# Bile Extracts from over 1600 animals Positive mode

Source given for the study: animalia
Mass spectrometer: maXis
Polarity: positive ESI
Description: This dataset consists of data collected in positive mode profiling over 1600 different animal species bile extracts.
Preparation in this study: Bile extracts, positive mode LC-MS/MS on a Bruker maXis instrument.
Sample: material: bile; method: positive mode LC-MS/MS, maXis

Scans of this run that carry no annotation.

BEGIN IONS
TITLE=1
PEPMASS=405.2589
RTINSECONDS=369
149.138 4
157.108 4
173.052 4
184.072 19
203.143 4
244.088 4
264.261 10
276.075 4
340.180 4
405.258 100
END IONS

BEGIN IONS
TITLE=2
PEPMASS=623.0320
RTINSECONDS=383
247.927 3
267.949 3
269.933 7
289.944 10
290.934 5
291.935 4
292.918 5
309.954 3
311.947 4
329.960 4
331.956 17
332.939 3
333.944 7
349.965 3
351.962 13
352.949 4
353.952 5
373.963 4
393.971 26
395.963 6
413.980 16
414.974 4
415.969 18
455.987 21
457.987 8
475.993 22
476.996 3
477.988 40
478.974 3
494.006 4
539.876 4
540.005 100
541.012 12
558.017 34
559.024 3
623.031 88
END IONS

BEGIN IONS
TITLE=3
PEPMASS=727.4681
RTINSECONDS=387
146.986 35
167.104 14
243.213 13
253.160 15
271.213 13
319.168 22
341.188 17
342.155 12
371.042 13
391.199 16
410.251 12
525.353 13
542.441 13
542.490 100
543.490 29
622.037 16
641.343 15
666.444 30
666.495 53
667.448 17
668.470 12
679.330 13
723.458 24
725.555 26
END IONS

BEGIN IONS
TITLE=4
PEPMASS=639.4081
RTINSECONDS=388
109.107 2
135.001 3
142.047 2
179.098 2
184.073 10
211.109 2
229.090 2
253.176 3
269.190 2
291.159 2
296.169 2
341.208 8
375.206 3
396.010 2
513.277 2
601.329 2
639.405 100
END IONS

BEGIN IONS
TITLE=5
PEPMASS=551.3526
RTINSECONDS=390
109.101 2
157.096 3
161.063 2
171.061 2
184.075 8
188.056 2
198.067 2
250.221 2
254.265 3
264.271 2
268.179 2
275.168 2
283.129 2
370.206 2
425.136 2
435.217 2
465.212 3
493.275 2
551.355 100
END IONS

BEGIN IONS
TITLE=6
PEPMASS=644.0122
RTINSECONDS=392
149.096 3
184.070 5
187.096 4
208.062 4
285.152 4
289.211 3
313.143 4
313.215 4
319.218 4
332.199 3
341.197 17
342.213 8
343.145 7
343.236 4
344.230 4
345.136 7
345.180 38
346.180 12
353.159 3
363.191 100
364.189 22
373.230 3
386.128 3
386.192 4
389.191 3
396.853 3
640.393 4
640.427 5
641.423 5
END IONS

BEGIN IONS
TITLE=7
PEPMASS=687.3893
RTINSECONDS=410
104.111 5
139.074 3
159.017 3
184.036 4
184.075 100
185.071 5
244.202 3
271.185 3
271.214 6
286.009 3
337.177 11
338.159 3
353.174 4
366.164 3
459.051 3
683.396 4
687.399 21
END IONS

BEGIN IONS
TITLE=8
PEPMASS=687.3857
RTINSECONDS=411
106.962 5
175.108 3
184.014 6
184.074 100
197.081 4
253.198 4
271.192 5
293.141 4
295.260 3
315.190 3
337.161 6
339.185 4
373.118 3
373.171 4
375.200 4
386.249 4
387.167 4
499.116 4
609.314 3
685.374 3
687.383 16
END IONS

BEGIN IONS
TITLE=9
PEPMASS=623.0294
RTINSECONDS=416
125.992 5
168.005 4
245.938 4
287.954 5
288.940 3
289.942 9
290.925 4
291.938 4
331.953 10
333.945 3
336.941 4
349.964 5
351.954 9
352.943 3
353.951 5
373.965 5
393.969 23
395.969 5
411.981 4
413.973 9
415.972 13
416.965 4
455.985 19
457.973 4
475.906 4
475.988 16
477.989 41
478.985 6
539.900 5
540.005 100
541.009 11
558.017 37
559.025 5
623.032 92
END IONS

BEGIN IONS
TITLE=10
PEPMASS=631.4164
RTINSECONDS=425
138.015 6
145.098 5
147.082 6
155.075 6
177.129 8
184.074 14
185.056 6
187.118 6
216.164 6
253.167 15
254.206 8
269.194 9
299.194 12
304.187 6
318.222 7
341.030 6
371.775 6
629.307 7
629.377 15
631.411 100
END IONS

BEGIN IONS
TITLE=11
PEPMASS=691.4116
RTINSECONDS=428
161.033 4
184.073 100
185.026 3
185.077 7
186.093 4
195.043 4
236.053 3
339.200 3
357.136 4
365.260 3
373.214 9
391.209 12
510.412 3
531.841 3
560.230 3
617.277 4
621.988 3
631.421 7
689.348 4
689.441 7
END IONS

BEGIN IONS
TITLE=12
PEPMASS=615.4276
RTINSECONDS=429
107.082 4
184.075 7
201.041 6
203.018 8
203.053 56
204.059 8
212.141 4
255.173 4
273.208 4
301.183 5
332.206 4
408.220 4
610.005 4
613.356 4
613.431 4
615.427 100
END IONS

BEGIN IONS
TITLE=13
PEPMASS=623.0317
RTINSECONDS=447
125.993 5
204.970 3
245.937 4
247.935 3
269.935 6
274.927 4
287.943 9
289.943 5
290.929 7
292.919 4
311.949 3
329.964 4
331.950 17
333.950 3
351.952 11
352.954 3
353.963 7
354.944 5
371.972 6
373.959 6
391.974 4
393.967 26
413.975 22
415.972 15
455.984 17
457.970 5
457.985 6
475.992 26
477.993 43
478.986 5
539.910 8
540.006 100
541.011 18
558.016 30
602.019 4
623.031 98
END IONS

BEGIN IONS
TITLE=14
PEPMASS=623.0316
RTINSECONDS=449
125.994 6
266.930 3
267.938 3
269.936 3
274.932 4
287.950 6
289.942 10
290.926 4
291.940 5
292.917 5
311.947 5
329.957 6
331.954 14
333.948 5
349.965 4
351.959 11
352.941 4
353.957 5
354.932 5
373.959 8
393.968 24
395.962 4
411.982 4
413.979 21
415.926 5
415.972 16
455.904 4
455.985 17
475.990 17
477.989 39
478.990 6
540.008 97
541.005 10
558.012 44
559.014 5
623.032 100
END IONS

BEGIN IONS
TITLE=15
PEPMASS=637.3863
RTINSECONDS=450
125.102 5
145.102 8
184.074 10
229.135 7
229.162 5
237.000 5
257.226 12
264.266 16
269.165 5
269.197 7
289.182 6
292.167 5
301.184 5
305.135 6
319.230 5
481.308 5
601.262 12
601.404 100
602.405 41
603.402 11
637.387 70
END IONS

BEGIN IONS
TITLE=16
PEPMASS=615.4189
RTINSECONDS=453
141.070 1
147.085 2
173.133 2
203.032 1
264.244 1
311.171 1
315.191 1
335.174 1
357.207 1
367.227 1
613.373 2
613.448 2
615.421 100
END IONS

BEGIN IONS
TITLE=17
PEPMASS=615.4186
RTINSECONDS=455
151.112 3
173.136 6
184.079 4
233.141 4
250.164 4
269.179 5
301.207 6
314.158 3
315.201 4
402.232 4
612.841 4
613.284 3
613.429 60
615.423 100
END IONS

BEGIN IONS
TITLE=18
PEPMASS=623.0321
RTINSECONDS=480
125.985 5
204.976 8
268.982 4
287.916 4
287.946 9
289.943 8
290.003 4
290.925 8
311.947 4
329.960 5
331.906 4
331.953 14
351.955 5
353.955 6
373.961 4
391.973 4
393.964 25
395.961 5
396.962 4
411.977 5
413.983 16
415.967 12
416.957 5
455.991 21
457.990 6
475.996 24
477.990 46
478.985 6
539.880 4
539.932 12
540.005 100
541.011 9
558.010 32
559.006 4
621.394 4
623.034 86
END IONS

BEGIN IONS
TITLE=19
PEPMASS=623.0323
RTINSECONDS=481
168.002 5
204.970 7
226.961 4
245.934 5
248.982 6
269.939 6
287.951 6
289.940 7
290.932 6
291.933 5
292.925 6
329.954 7
331.945 9
333.950 5
351.962 12
352.943 4
353.961 7
371.970 5
373.962 8
393.967 25
395.979 6
413.975 16
415.972 18
455.989 27
457.981 6
475.983 17
476.997 8
477.990 42
478.985 7
495.989 4
540.008 100
540.950 8
541.016 14
558.018 36
559.022 4
623.032 100
END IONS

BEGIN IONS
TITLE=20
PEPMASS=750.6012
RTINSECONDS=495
146.985 2
171.006 2
184.074 14
189.017 7
200.938 3
226.920 2
301.146 8
302.140 3
306.219 2
315.133 2
360.315 2
413.263 100
414.273 19
415.266 4
445.266 3
748.508 2
END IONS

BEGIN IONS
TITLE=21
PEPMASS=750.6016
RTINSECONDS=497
153.098 3
184.073 34
185.072 3
189.024 3
200.958 3
226.953 5
301.135 12
302.142 4
327.247 3
360.314 4
411.319 3
412.201 3
413.201 14
413.261 100
414.263 35
415.251 3
415.284 9
416.250 3
445.274 5
454.282 3
END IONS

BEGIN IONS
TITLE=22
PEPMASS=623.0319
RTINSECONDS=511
125.994 6
216.926 7
226.951 6
245.928 7
247.936 6
248.981 8
269.933 9
287.939 10
288.924 6
289.948 8
290.924 11
291.942 6
311.945 6
331.955 19
351.960 12
353.960 7
391.979 9
393.970 36
395.961 6
411.972 5
413.975 25
414.964 6
415.973 19
455.949 10
455.987 27
457.973 9
475.948 5
475.995 32
477.990 57
494.000 5
540.007 100
541.014 17
542.013 6
558.015 39
559.022 6
623.031 85
END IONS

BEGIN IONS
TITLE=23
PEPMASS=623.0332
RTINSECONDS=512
158.963 4
216.912 4
269.931 9
287.950 6
289.935 5
290.919 6
290.947 7
329.960 4
331.953 17
332.934 6
333.953 6
351.956 9
352.942 5
353.952 8
354.946 5
373.962 5
391.971 4
393.973 28
395.981 4
411.985 8
413.973 22
415.966 19
416.956 6
455.992 20
457.985 12
475.918 4
475.994 28
477.984 45
478.986 9
540.007 100
540.998 7
557.956 8
558.016 36
558.991 5
621.412 6
623.028 92
END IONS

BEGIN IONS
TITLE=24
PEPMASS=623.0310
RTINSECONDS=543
158.962 13
168.007 7
182.972 7
200.950 6
216.926 22
226.949 34
269.933 7
287.947 9
291.928 7
311.290 15
329.957 13
331.954 12
333.950 8
340.339 15
350.944 8
351.952 12
353.958 11
373.975 7
393.971 22
413.959 7
413.987 9
415.983 21
455.983 21
457.985 8
475.978 18
476.005 27
477.977 32
478.972 10
493.987 8
539.887 9
540.006 79
541.004 16
558.013 44
559.003 8
621.453 8
623.031 100
END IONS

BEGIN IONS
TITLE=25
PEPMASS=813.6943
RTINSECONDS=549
107.965 2
124.998 3
135.002 4
146.984 4
156.990 2
172.038 2
184.010 3
184.074 100
185.077 6
186.080 4
200.916 2
200.953 16
216.926 4
226.952 11
244.988 2
270.968 6
273.175 3
329.197 2
336.928 6
342.867 2
378.908 2
402.794 3
472.865 3
627.454 2
627.593 4
751.611 2
813.690 3
END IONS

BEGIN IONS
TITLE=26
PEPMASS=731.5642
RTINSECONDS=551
123.116 9
158.968 24
184.073 36
186.982 6
200.951 34
226.948 49
268.827 5
270.980 6
306.279 6
320.859 13
324.908 5
363.108 6
363.215 100
364.219 13
365.214 11
392.835 6
525.366 5
END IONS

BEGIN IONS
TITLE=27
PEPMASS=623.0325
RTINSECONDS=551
158.964 18
200.949 13
204.973 7
216.926 16
218.901 9
218.924 10
226.951 41
269.907 9
270.927 9
291.917 7
311.277 12
329.947 13
331.954 10
340.352 16
351.957 9
352.900 21
373.970 8
393.985 23
395.972 9
413.966 15
415.965 20
416.953 7
455.988 23
457.992 7
475.941 12
475.994 20
477.984 46
539.858 7
539.907 8
540.003 100
540.998 18
555.333 7
557.933 9
558.009 47
621.452 9
623.029 78
END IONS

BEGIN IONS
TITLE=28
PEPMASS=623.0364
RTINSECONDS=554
125.991 6
158.961 19
164.937 6
185.948 6
216.922 44
226.950 37
269.941 7
288.952 6
289.944 15
290.921 7
311.291 13
331.956 10
340.321 6
340.358 9
351.955 10
352.816 7
354.925 7
393.963 11
411.985 9
413.961 16
415.975 10
455.982 39
457.972 6
476.001 16
476.985 11
477.937 7
477.990 49
478.980 10
520.002 7
539.859 6
540.005 100
540.938 6
541.018 10
557.981 11
558.025 25
559.015 8
END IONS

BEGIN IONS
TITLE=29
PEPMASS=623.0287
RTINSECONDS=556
135.005 10
158.963 38
200.951 10
216.920 41
218.923 7
226.954 29
287.906 8
311.286 8
331.963 11
333.949 7
340.360 10
349.966 10
351.942 9
352.936 9
371.162 7
393.973 20
411.946 9
413.919 9
413.974 19
415.971 9
455.988 13
457.978 10
475.976 19
476.002 28
477.905 7
477.980 41
478.992 10
495.976 7
537.990 7
539.863 8
540.004 100
540.962 7
540.998 13
558.015 28
621.483 10
623.031 90
END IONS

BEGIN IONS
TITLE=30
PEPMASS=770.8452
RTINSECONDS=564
158.964 23
162.049 5
176.064 5
184.069 4
200.953 20
204.166 5
216.931 4
218.916 5
226.882 5
226.949 100
227.963 6
270.988 5
294.926 6
362.928 23
362.996 5
369.230 4
430.907 13
556.794 4
636.421 5
END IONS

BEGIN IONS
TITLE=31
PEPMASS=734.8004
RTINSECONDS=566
132.960 6
134.998 6
140.082 6
158.963 17
176.974 6
184.075 26
200.953 20
216.926 14
226.898 9
226.952 100
254.918 6
255.134 6
270.980 15
294.927 11
326.896 6
362.931 7
363.214 38
364.192 11
364.215 13
369.322 6
395.802 7
420.869 6
554.785 5
560.932 6
607.392 6
663.578 5
731.547 25
732.381 5
732.569 9
END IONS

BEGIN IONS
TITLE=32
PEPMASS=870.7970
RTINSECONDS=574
107.971 5
135.007 9
200.954 8
216.903 7
216.928 14
226.889 8
226.953 100
260.950 11
270.980 16
284.916 6
294.944 17
311.918 5
324.911 7
337.972 6
362.923 14
396.883 7
404.904 5
427.309 5
430.913 11
472.907 6
734.617 7
END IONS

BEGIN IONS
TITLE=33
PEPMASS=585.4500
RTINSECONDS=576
107.967 4
132.982 6
135.008 5
158.964 14
175.025 4
176.064 6
177.003 5
184.967 3
200.951 4
216.923 4
226.939 4
244.961 7
256.253 4
312.038 4
316.268 4
333.172 4
360.234 3
485.224 4
528.379 5
529.385 8
530.388 7
585.447 100
END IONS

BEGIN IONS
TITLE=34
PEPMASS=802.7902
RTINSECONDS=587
135.007 9
148.933 5
153.148 5
158.963 24
200.923 4
200.955 10
218.913 6
226.952 100
270.972 16
280.881 4
294.921 10
324.884 11
336.932 7
338.943 6
352.896 6
362.926 8
392.880 5
393.970 6
394.890 7
406.936 5
430.906 10
502.869 5
530.861 5
599.560 5
685.442 5
799.396 5
800.631 6
END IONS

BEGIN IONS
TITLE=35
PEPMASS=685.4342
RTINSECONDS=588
685.180 1
685.434 100
END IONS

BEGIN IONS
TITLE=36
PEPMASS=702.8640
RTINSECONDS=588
134.999 4
158.963 30
160.963 5
162.050 3
200.949 4
204.918 3
226.952 100
227.954 4
294.942 5
339.258 3
362.848 4
362.930 15
430.929 3
700.538 3
701.234 3
END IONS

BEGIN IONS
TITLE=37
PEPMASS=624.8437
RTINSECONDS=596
140.976 2
151.139 2
158.964 13
168.004 2
172.995 2
176.071 3
200.954 3
204.972 3
216.889 4
216.925 19
218.920 8
226.951 26
250.250 3
289.940 3
311.298 4
331.951 4
333.830 3
333.946 3
340.312 2
351.966 3
393.969 6
413.980 4
415.966 2
416.958 2
455.976 3
457.944 2
476.001 6
477.997 6
540.004 12
541.021 3
558.010 3
621.792 2
621.872 3
621.934 8
622.030 100
623.028 14
END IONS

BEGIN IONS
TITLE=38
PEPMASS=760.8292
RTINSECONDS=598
101.065 8
127.065 6
134.982 6
135.007 6
142.933 6
158.929 8
158.954 10
158.967 14
176.070 7
181.090 6
200.953 26
216.922 71
217.933 6
218.920 12
226.952 100
270.950 6
283.969 5
284.904 16
294.945 8
320.864 6
352.832 5
352.898 24
353.805 6
354.899 7
362.880 7
420.886 12
498.911 6
675.867 6
676.948 5
END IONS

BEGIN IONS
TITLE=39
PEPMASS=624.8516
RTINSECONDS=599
134.967 2
156.990 3
158.964 16
177.056 3
200.950 5
216.925 21
218.921 5
226.952 29
245.941 4
268.986 3
282.805 2
284.916 3
331.953 4
336.960 2
350.955 3
351.975 3
352.903 2
353.950 3
373.943 3
393.970 5
415.976 4
455.945 2
455.983 4
475.997 3
477.953 2
477.992 9
478.993 2
539.942 4
540.006 14
541.003 3
558.037 3
621.910 6
622.029 100
622.114 2
623.029 19
END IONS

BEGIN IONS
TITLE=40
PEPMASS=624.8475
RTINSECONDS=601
156.983 5
158.963 14
177.022 3
200.949 5
216.923 27
218.921 4
226.952 37
238.923 3
252.976 4
269.939 5
284.919 4
311.301 4
331.947 5
340.295 3
340.343 4
351.918 3
351.962 3
352.890 3
353.961 4
355.155 5
393.972 8
415.951 3
455.986 4
457.936 4
475.981 4
477.952 3
477.990 7
540.008 21
540.983 4
541.018 4
557.955 3
558.021 5
621.868 4
622.026 100
622.949 5
623.017 25
END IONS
